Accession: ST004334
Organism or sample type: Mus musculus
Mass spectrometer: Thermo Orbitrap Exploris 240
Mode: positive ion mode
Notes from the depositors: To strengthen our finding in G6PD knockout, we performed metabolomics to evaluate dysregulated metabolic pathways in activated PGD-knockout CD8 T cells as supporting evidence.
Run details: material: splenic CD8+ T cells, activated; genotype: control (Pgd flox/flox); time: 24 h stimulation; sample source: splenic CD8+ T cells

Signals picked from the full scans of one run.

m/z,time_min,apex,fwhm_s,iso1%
420.331,10.83,3.9e4,37,-
185.165,10.85,4.1e5,46,9
167.154,10.85,2.6e5,22,-
273.108,10.85,2.4e5,10,9
245.149,10.85,1.5e5,17,11
150.127,10.85,1.1e5,75,-
157.083,10.88,7.2e5,23,5
152.128,10.88,2.2e5,41,-
128.953,10.88,1.4e5,16,-
173.078,10.88,9.3e4,35,-
328.200,10.88,6.3e4,20,-
193.143,10.88,3.9e4,37,-
217.104,10.90,2.5e5,54,-
274.106,10.90,1.2e5,24,10
285.122,10.90,9.5e4,25,-
274.153,10.90,4.4e4,20,-
403.232,10.90,3.9e4,18,-
144.982,10.92,7.0e5,18,4
267.097,10.92,1.0e5,8,-
162.008,10.92,8.9e4,27,-
123.964,10.92,6.5e4,31,-
300.169,10.95,4.8e5,23,11
272.137,10.95,1.9e5,20,12
121.966,10.95,1.4e5,34,-
233.914,10.95,1.3e5,24,12
301.153,10.95,7.2e4,36,-
342.113,10.95,4.6e4,8,-
164.143,10.97,1.0e5,75,-
273.121,10.97,7.3e4,33,-
186.008,10.97,6.8e4,21,-
385.003,10.97,5.7e4,8,-
175.985,10.97,5.4e4,25,-
250.941,10.97,4.8e4,27,-
281.048,10.99,1.2e5,11,-
225.034,10.99,1.1e5,11,-
178.159,10.99,7.9e4,68,-
257.178,10.99,6.6e4,36,-
385.131,10.99,6.2e4,10,-
279.158,10.99,4.2e4,38,-
252.939,10.99,4.1e4,26,-
164.006,10.99,4.0e4,26,-
383.115,11.00,5.8e5,16,12
135.101,11.00,3.4e5,30,6
391.284,11.00,2.0e5,38,28
359.124,11.00,1.4e5,22,13
219.026,11.00,1.3e5,25,-
212.149,11.00,8.9e4,28,-
227.660,11.00,6.3e4,8,-
142.035,11.00,5.0e4,25,-
168.123,11.00,4.9e4,38,-
288.087,11.00,4.1e4,20,-
241.154,11.02,6.9e5,20,11
388.253,11.02,2.2e5,40,17
145.049,11.02,1.5e5,16,-
169.097,11.02,1.4e5,20,-
339.050,11.02,9.9e4,9,-
325.092,11.02,7.7e4,7,-
432.279,11.02,7.1e4,44,21
277.089,11.02,7.0e4,11,-
136.112,11.02,6.5e4,66,-
227.050,11.02,6.2e4,10,-
205.063,11.02,5.2e4,12,-
305.066,11.02,4.6e4,8,-
227.139,11.02,3.9e4,18,-
191.164,11.02,3.8e4,32,-
256.175,11.04,6.8e5,37,-
344.227,11.04,6.3e5,40,-
215.139,11.04,9.0e4,38,-
227.658,11.04,7.3e4,10,-
298.149,11.04,4.9e4,9,-
386.123,11.04,4.5e4,20,-
430.161,11.04,4.0e4,19,-
253.175,11.04,3.9e4,31,-
202.078,11.06,5.8e5,67,-
196.154,11.06,1.7e5,29,-
204.127,11.06,1.6e5,22,10
309.041,11.06,1.2e5,11,-
181.033,11.06,7.7e4,15,-
415.098,11.06,5.8e4,6,26
212.064,11.06,4.1e4,10,-
179.035,11.07,1.7e5,17,-
221.042,11.07,1.1e5,15,-
207.072,11.07,7.6e4,16,-
131.118,11.07,4.4e4,37,-
174.123,11.09,5.4e5,5,-
305.043,11.09,6.6e4,38,-
392.120,11.09,5.0e4,17,-
307.026,11.11,2.8e5,19,-
393.117,11.11,2.3e5,15,13
349.073,11.11,2.0e5,15,9
130.086,11.11,1.9e5,17,-
345.231,11.11,9.1e4,38,-
351.088,11.11,7.5e4,11,-
370.154,11.11,7.3e4,30,-
188.066,11.11,6.7e4,10,18
306.029,11.11,6.4e4,18,-
348.076,11.11,5.1e4,13,-
302.070,11.13,7.9e4,19,-
206.071,11.15,5.9e5,12,-
151.096,11.15,4.9e5,46,-
